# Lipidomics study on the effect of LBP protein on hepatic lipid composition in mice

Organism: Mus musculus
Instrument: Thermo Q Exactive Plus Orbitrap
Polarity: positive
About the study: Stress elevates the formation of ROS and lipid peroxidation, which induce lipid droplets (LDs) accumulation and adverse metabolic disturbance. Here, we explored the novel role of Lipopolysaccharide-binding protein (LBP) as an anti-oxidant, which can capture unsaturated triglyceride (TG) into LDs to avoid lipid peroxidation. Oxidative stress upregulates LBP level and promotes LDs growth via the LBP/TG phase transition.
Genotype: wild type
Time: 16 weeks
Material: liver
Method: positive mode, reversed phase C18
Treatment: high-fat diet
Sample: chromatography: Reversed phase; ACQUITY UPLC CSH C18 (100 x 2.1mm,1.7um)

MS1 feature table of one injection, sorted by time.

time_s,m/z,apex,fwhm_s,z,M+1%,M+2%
5,857.7590,4.8e4,47,-,-,-
8,758.5731,1.7e5,7,-,-,-
8,782.5731,1.7e5,7,-,-,-
8,806.5733,1.1e5,8,-,-,-
23,786.6041,6.5e4,8,-,-,-
23,810.6043,5.6e4,10,-,-,-
23,851.7144,5.4e4,27,-,-,-
39,496.3423,2.6e5,6,-,-,-
39,782.5729,2.4e5,7,1,46,-
39,760.5884,2.3e5,8,1,52,-
39,758.5731,2.1e5,8,1,39,-
39,806.5733,1.6e5,7,-,-,-
39,786.6044,1.2e5,7,-,-,-
39,810.6044,8.5e4,12,-,-,-
44,228.1062,1.4e5,7,-,-,-
45,873.7776,1.1e5,21,-,-,-
45,922.7898,4.7e4,48,1,57,-
46,878.7357,8.1e4,12,-,-,-
46,924.8046,5.2e4,50,-,-,-
46,847.7626,5.1e4,18,-,-,-
48,258.0989,1.2e5,8,-,-,-
48,242.1219,8.3e4,7,-,-,-
53,613.2864,4.2e5,7,-,-,-
55,313.1269,7.3e5,6,-,-,-
55,247.0587,6.3e5,6,-,-,-
55,370.2098,5.5e5,6,-,-,-
55,864.3222,5.4e5,5,-,-,-
55,773.2601,3.7e5,7,-,-,-
55,210.0803,3.2e5,6,-,-,-
55,432.1729,8.3e5,6,-,-,-
55,586.1982,7.6e5,6,-,-,-
55,773.0809,7.6e5,4,-,-,-
55,241.0804,7.2e5,4,-,-,-
55,285.0841,7.0e5,8,-,-,-
55,667.2318,6.8e5,11,-,-,-
55,406.1338,6.7e5,8,-,-,-
55,430.1586,6.3e5,4,-,-,-
55,523.0506,5.9e5,5,-,-,-
55,230.0967,5.7e5,4,-,-,-
55,902.2051,5.7e5,4,-,-,-
55,284.1004,5.5e5,6,-,-,-
55,792.2474,5.5e5,8,-,-,-
55,294.1558,4.7e5,7,-,-,-
55,427.1402,4.1e5,6,-,-,-
55,335.0960,3.7e5,6,-,-,-
55,328.1379,3.4e5,4,-,-,-
55,324.1303,3.2e5,12,-,-,-
55,612.3016,3.1e5,4,-,-,-
55,260.1617,2.9e5,4,-,-,-
56,277.0905,8.5e5,8,-,-,-
56,235.0798,8.4e5,7,-,-,-
56,223.1185,8.1e5,11,-,-,-
56,474.2203,8.1e5,8,-,-,-
56,512.1621,7.9e5,4,-,-,-
56,636.2738,7.4e5,8,-,-,-
56,593.1554,7.0e5,8,-,-,-
56,885.2517,6.9e5,6,-,-,-
56,400.1593,6.5e5,4,-,-,-
56,288.0759,6.5e5,7,-,-,-
56,539.0241,6.3e5,7,-,-,-
56,811.2157,6.2e5,6,-,-,-
56,298.0980,6.2e5,4,-,-,-
56,740.1523,5.8e5,4,-,-,-
56,204.0876,5.7e5,9,-,-,-
56,350.0862,5.6e5,9,-,-,-
56,641.3165,5.3e5,8,-,-,-
56,262.1294,4.8e5,6,-,-,-
56,385.1299,4.5e5,4,-,-,-
56,1027.2212,4.1e5,4,-,-,-
56,300.1458,4.0e5,6,-,-,-
56,407.2304,3.6e5,7,-,-,-
56,304.1628,3.4e5,4,-,-,-
57,262.0922,8.2e5,7,-,-,-
57,290.1609,7.7e5,8,-,-,-
57,282.1204,7.6e5,7,-,-,-
57,251.0375,7.2e5,7,-,-,-
57,520.3349,7.1e5,7,-,-,-
57,332.1717,6.9e5,15,-,-,-
57,608.3885,6.7e5,7,-,-,-
57,476.3087,6.7e5,7,-,-,-
57,210.1345,6.6e5,8,-,-,-
57,314.1607,6.3e5,9,-,-,-
57,204.1240,6.1e5,9,-,-,-
57,273.0604,6.1e5,5,-,-,-
57,564.3616,6.0e5,8,-,-,-
57,279.0488,5.9e5,8,-,-,-
57,398.0348,5.8e5,8,-,-,-
57,422.1074,5.7e5,7,-,-,-
57,253.0554,5.7e5,7,-,-,-
57,304.1022,5.3e5,9,-,-,-
57,279.0851,5.2e5,7,-,-,-
57,256.0704,4.9e5,8,-,-,-
57,252.0788,4.8e5,7,-,-,-
57,220.1189,4.8e5,9,-,-,-
57,316.1768,4.5e5,8,-,-,-
57,270.0651,4.4e5,11,-,-,-
57,538.2835,4.4e5,9,-,-,-
57,652.4144,4.4e5,8,-,-,-
57,497.2380,4.4e5,8,-,-,-
57,213.1243,4.3e5,8,-,-,-
57,615.1381,4.0e5,8,-,-,-
57,252.1093,3.9e5,6,-,-,-
57,240.0966,3.8e5,6,-,-,-
57,306.0825,2.7e5,7,-,-,-
57,239.1498,2.3e5,9,-,-,-
59,263.1112,8.8e5,8,-,-,-
59,268.0528,8.7e5,8,-,-,-
59,210.1109,8.6e5,4,-,-,-
59,274.0908,8.0e5,7,-,-,-
59,462.2694,7.9e5,10,-,-,-
59,218.1396,7.6e5,7,-,-,-
59,249.0382,6.0e5,8,-,-,-
59,439.0398,5.9e5,9,-,-,-
59,351.0700,5.6e5,8,-,-,-
59,674.1578,5.5e5,9,-,-,-
59,432.2823,5.2e5,8,-,-,-
59,409.1856,5.1e5,6,-,-,-
59,202.0694,4.3e5,6,-,-,-
59,298.1172,4.2e5,9,-,-,-
59,302.1611,3.9e5,15,-,-,-
59,395.0962,3.6e5,6,-,-,-
59,320.0753,3.5e5,8,-,-,-
59,288.1064,3.5e5,6,-,-,-
59,347.0863,3.2e5,10,-,-,-
59,586.0374,3.1e5,6,-,-,-
59,675.0768,2.8e5,6,-,-,-
59,240.0546,2.7e5,8,-,-,-
59,388.2555,2.7e5,11,-,-,-
59,372.1003,2.7e5,6,-,-,-
59,289.1632,2.5e5,8,-,-,-
59,334.1870,2.5e5,9,-,-,-
60,290.0649,7.7e5,7,-,-,-
60,332.9576,7.6e5,6,-,-,-
60,259.1529,7.2e5,8,-,-,-
60,221.1869,6.5e5,9,-,-,-
60,281.1970,6.2e5,6,-,-,-
60,223.1548,6.0e5,5,-,-,-
60,427.0915,5.9e5,4,-,-,-
60,326.1853,5.8e5,9,-,-,-
60,482.2959,5.7e5,9,-,-,-
60,303.1791,5.4e5,6,-,-,-
60,706.1057,5.3e5,8,-,-,-
60,304.0806,5.0e5,6,-,-,-
60,245.1376,5.0e5,6,-,-,-
60,585.2914,5.0e5,8,-,-,-
60,488.1714,4.9e5,12,-,-,-
60,473.9467,4.4e5,6,-,-,-
60,267.1811,4.0e5,5,-,-,-
60,453.2118,3.9e5,6,-,-,-
60,261.0496,3.6e5,9,-,-,-
60,511.9030,3.6e5,6,-,-,-
60,541.2643,3.5e5,6,-,-,-
60,266.0435,3.4e5,8,-,-,-
60,653.0932,2.6e5,11,-,-,-
60,381.2156,2.6e5,10,-,-,-
60,557.1500,2.6e5,8,-,-,-
60,209.1394,2.1e5,9,-,-,-
61,544.0520,8.7e5,9,-,-,-
61,464.2850,8.0e5,11,-,-,-
61,554.2577,7.9e5,10,-,-,-
61,500.3063,7.9e5,12,-,-,-
61,273.1221,6.5e5,8,-,-,-
61,449.0687,5.7e5,9,-,-,-
61,319.1530,5.6e5,9,-,-,-
61,237.1708,5.1e5,8,-,-,-
61,312.1694,5.1e5,8,-,-,-
61,210.0901,4.6e5,6,-,-,-
61,305.1372,4.2e5,8,-,-,-
61,232.1174,4.1e5,10,-,-,-
61,361.1025,2.2e5,8,-,-,-
61,221.0253,2.1e5,8,-,-,-
63,423.0918,7.9e5,7,-,-,-
63,270.1476,6.9e5,8,-,-,-
63,218.2125,5.9e5,9,-,-,-
63,295.2131,5.4e5,6,-,-,-
63,273.1685,3.7e5,6,-,-,-
63,345.0013,3.4e5,10,-,-,-
63,238.1215,3.4e5,9,-,-,-
63,323.0902,3.3e5,6,-,-,-
63,261.1110,3.1e5,6,-,-,-
63,203.9327,3.0e5,5,-,-,-
63,266.1738,2.8e5,9,-,-,-
63,207.0152,2.3e5,24,-,-,-
63,461.0368,2.2e5,4,-,-,-
63,483.1129,2.1e5,7,-,-,-
63,611.1226,1.5e5,8,-,-,-
64,368.2325,8.4e5,9,-,-,-
64,282.1479,6.3e5,9,-,-,-
64,437.2795,4.5e5,10,-,-,-
64,331.2105,4.4e5,8,-,-,-
64,408.0814,4.1e5,7,-,-,-
64,241.9992,4.1e5,9,-,-,-
64,465.0431,3.6e5,13,-,-,-
64,244.1918,3.5e5,9,-,-,-
64,298.1790,3.3e5,8,-,-,-
64,289.1421,2.8e5,9,-,-,-
64,252.1370,2.7e5,8,-,-,-
64,352.2584,2.6e5,6,-,-,-
64,326.2548,2.1e5,8,-,-,-
64,493.0955,2.0e5,9,-,-,-
64,228.9535,1.7e5,11,-,-,-
64,377.1952,1.6e5,5,-,-,-
64,329.0271,1.5e5,9,-,-,-
64,312.2391,1.5e5,8,-,-,-
64,226.0250,1.4e5,9,-,-,-
65,226.1812,8.0e5,9,1,15,-
65,250.1789,6.7e5,9,-,-,-
65,409.1639,4.5e5,7,-,-,-
65,347.1845,4.4e5,11,-,-,-
65,364.0549,3.7e5,8,-,-,-
65,309.2281,3.7e5,8,-,-,-
65,381.3129,3.1e5,7,-,-,-
65,380.0290,2.3e5,11,-,-,-
65,384.2969,2.1e5,8,-,-,-
65,227.2127,1.9e5,11,-,-,-
65,265.2020,1.7e5,8,-,-,-
65,542.2178,1.6e5,9,-,-,-
65,346.9533,1.3e5,16,-,-,-
65,269.9223,1.0e5,11,-,-,-
66,869.7034,5.7e5,28,-,-,-
66,246.2439,5.1e5,11,-,-,-
66,222.9892,4.2e5,21,-,-,-
66,919.7193,3.2e5,24,1,37,-
66,925.7628,2.9e5,26,-,-,-
66,552.3323,2.7e5,9,-,-,-
66,290.2702,2.7e5,9,-,-,-
66,867.6881,2.4e5,26,-,-,-
66,419.2687,2.1e5,9,-,-,-
66,590.2887,2.0e5,8,-,-,-
66,279.2179,1.4e5,8,-,-,-
66,211.1702,1.3e5,12,-,-,-
66,204.1352,1.0e5,11,-,-,-
68,474.2876,3.8e5,11,1,33,-
68,350.2105,3.0e5,16,-,-,-
68,267.1239,2.6e5,9,-,-,-
68,310.2371,1.9e5,7,-,-,-
68,340.2708,1.9e5,8,-,-,-
68,664.4693,1.7e5,11,-,-,-
68,405.2265,1.5e5,8,-,-,-
68,431.2195,1.4e5,9,-,-,-
68,369.1712,1.3e5,7,-,-,-
68,284.1634,1.2e5,9,-,-,-
68,353.8839,1.1e5,13,-,-,-
68,337.1422,9.0e4,5,-,-,-
69,479.3615,4.9e5,8,1,28,-
69,488.3032,3.3e5,11,1,32,-
69,352.2262,2.5e5,15,-,-,-
69,361.2002,2.2e5,8,-,-,-
69,303.1579,2.2e5,8,-,-,-
69,317.1738,1.9e5,7,-,-,-
69,241.1073,1.7e5,20,-,-,-
69,302.9268,1.6e5,15,-,-,-
69,574.2934,1.6e5,13,-,-,-
69,274.8744,1.5e5,12,-,-,-
69,449.3506,1.4e5,11,-,-,-
69,789.4713,1.3e5,5,-,-,-
69,290.8484,1.1e5,14,-,-,-
69,286.9527,1.0e5,16,-,-,-
69,296.2442,9.7e4,8,-,-,-
69,223.1339,8.3e4,34,-,-,-
69,264.8458,7.6e4,11,-,-,-
70,414.2172,5.8e5,11,-,-,-
70,516.3345,2.9e5,9,-,-,-
70,421.3193,2.3e5,10,-,-,-
70,318.9007,1.7e5,15,-,-,-
70,437.1953,1.6e5,8,-,-,-
70,503.3218,1.4e5,11,-,-,-
70,329.1736,1.2e5,5,-,-,-
70,944.7223,9.5e4,16,-,-,-
70,239.1652,8.6e4,30,-,-,-
72,493.3427,2.2e5,12,-,-,-
72,570.2490,1.4e5,9,-,-,-
72,598.2940,1.3e5,11,-,-,-
72,213.1131,1.2e5,19,-,-,-
72,354.2864,9.9e4,11,-,-,-
72,254.2127,9.6e4,15,-,-,-
72,313.2010,6.1e4,8,-,-,-
73,281.1395,1.9e5,12,-,-,-
73,459.2513,1.4e5,9,-,-,-
73,406.3549,1.4e5,8,-,-,-
73,437.3760,1.0e5,18,-,-,-
73,328.2583,8.8e4,42,-,-,-
73,584.3370,7.0e4,8,-,-,-
73,270.2440,5.8e4,22,-,-,-
74,356.2575,5.6e5,9,1,17,-
74,502.3188,5.3e5,11,-,-,-
74,340.2843,2.3e5,18,-,-,-
74,518.3139,1.7e5,8,-,-,-
74,375.2159,1.5e5,8,-,-,-
74,426.3231,1.5e5,7,-,-,-
74,294.1845,1.4e5,11,-,-,-
74,312.2313,1.4e5,5,-,-,-
74,576.3325,1.3e5,15,-,-,-
74,926.7676,1.2e5,25,-,-,-
74,945.7313,1.1e5,14,1,85,-
74,256.2283,1.1e5,11,-,-,-
74,381.2531,7.6e4,5,-,-,-
74,849.7773,7.4e4,26,-,-,-
74,353.2314,7.4e4,15,-,-,-
74,203.0923,5.4e4,8,-,-,-
74,273.1863,4.7e4,14,-,-,-
76,923.7499,6.1e5,27,1,57,-
76,893.7034,4.6e5,28,1,56,-
76,871.7183,4.1e5,27,1,62,-
76,921.7344,4.0e5,27,1,79,-
76,870.7068,3.3e5,26,-,-,-
76,384.3101,2.2e5,12,-,-,-
76,943.7187,1.8e5,24,-,-,-
76,868.6913,1.4e5,23,-,-,-
76,917.7041,1.1e5,23,1,81,-
76,212.8433,9.7e4,17,-,-,-
76,901.7607,8.4e4,16,-,-,-
76,760.2240,8.3e4,7,-,-,-
76,560.3371,8.0e4,11,-,-,-
76,951.7806,5.0e4,11,-,-,-
77,400.2841,3.9e5,8,1,25,-
77,354.2416,1.6e5,11,-,-,-
77,277.1061,7.4e4,15,-,-,-
77,239.1289,7.0e4,25,-,-,-
77,424.2843,6.5e4,11,-,-,-
79,316.2860,1.8e5,162,-,-,-
79,225.2223,7.6e4,54,-,-,-
79,332.1998,7.1e4,15,-,-,-
79,344.2444,6.4e4,19,-,-,-
79,287.2229,6.2e4,18,-,-,-
79,205.1233,5.5e4,49,-,-,-
81,475.3321,6.7e4,7,-,-,-
83,659.2631,3.2e5,11,1,36,-
83,681.2453,1.5e5,10,-,-,-
83,244.2647,1.4e5,12,-,-,-
83,254.2490,7.8e4,19,-,-,-
83,697.2190,7.0e4,8,-,-,-
83,364.8971,6.3e4,14,-,-,-
83,608.2416,6.1e4,12,-,-,-
83,225.1859,5.4e4,18,-,-,-
83,528.2517,4.8e4,10,-,-,-
84,603.2963,5.0e5,12,-,-,-
84,643.2895,3.2e5,12,1,31,-
84,580.2826,3.2e5,11,1,34,-
84,272.2597,1.8e5,14,1,24,-
84,294.2442,1.1e5,26,-,-,-
84,604.2821,8.5e4,8,-,-,-
84,406.2737,7.3e4,12,-,-,-
85,570.2854,7.9e5,15,1,33,8
85,638.3339,4.2e5,11,1,32,-
85,584.2410,9.7e4,12,-,-,-
85,304.2859,6.0e4,7,-,-,-
85,666.3657,5.7e4,8,-,-,-
85,614.1838,5.4e4,12,-,-,-
85,292.0746,5.1e4,12,-,-,-
85,255.1239,4.8e4,12,-,-,-
87,547.2887,3.8e5,16,1,22,-
87,665.2716,8.0e4,10,-,-,-
87,597.3070,5.9e4,8,-,-,-
88,556.2826,7.5e5,11,1,36,10
88,336.2313,6.2e5,15,1,20,-
88,290.2854,2.6e5,11,1,24,-
88,592.2678,6.6e4,15,-,-,-
90,337.2751,1.9e5,31,-,-,-
90,568.2698,1.1e5,16,-,-,-
90,388.2545,9.8e4,16,-,-,-
90,281.2678,8.1e4,11,-,-,-
90,500.2797,6.4e4,11,-,-,-
90,606.2233,6.0e4,7,-,-,-
90,620.4400,5.1e4,5,-,-,-
91,302.3066,7.2e5,11,1,20,-
91,334.2155,4.1e5,23,1,24,-
91,346.3329,4.1e5,9,1,18,-
91,509.2897,2.2e5,9,1,25,-
91,492.3111,1.9e5,12,-,-,-
91,540.3083,1.8e5,12,1,33,-
91,530.2674,1.2e5,12,-,-,-
91,522.2861,6.0e4,11,-,-,-
91,570.4596,5.2e4,19,-,-,-
91,273.1345,4.7e4,16,-,-,-
92,296.2595,4.7e5,15,1,19,-
92,506.2666,2.9e5,9,1,23,-
92,674.2864,1.2e5,7,-,-,-
92,427.0781,8.9e4,42,-,-,-
92,362.2916,8.0e4,452,-,-,-
92,491.2793,7.4e4,11,-,-,-
92,343.3331,7.2e4,12,-,-,-
92,223.0975,5.6e4,20,-,-,-
92,310.2108,5.6e4,15,-,-,-
92,235.1338,5.1e4,14,-,-,-
92,253.1445,5.0e4,22,-,-,-
94,317.1162,6.4e5,11,1,21,-
94,363.2911,1.2e5,13,-,-,-
94,408.2893,8.6e4,13,-,-,-
94,539.1664,7.4e4,43,-,-,-
94,299.2499,6.0e4,15,-,-,-
95,468.3107,8.7e5,11,1,23,-
95,301.1422,6.0e5,9,1,16,-
95,488.3606,3.0e5,12,1,26,-
95,532.3868,2.0e5,11,-,-,-
95,318.2415,1.9e5,15,-,-,-
95,324.2180,1.8e5,11,-,-,-
95,490.2929,1.5e5,13,1,35,-
95,652.2958,1.2e5,9,-,-,-
95,482.4075,1.1e5,25,-,-,-
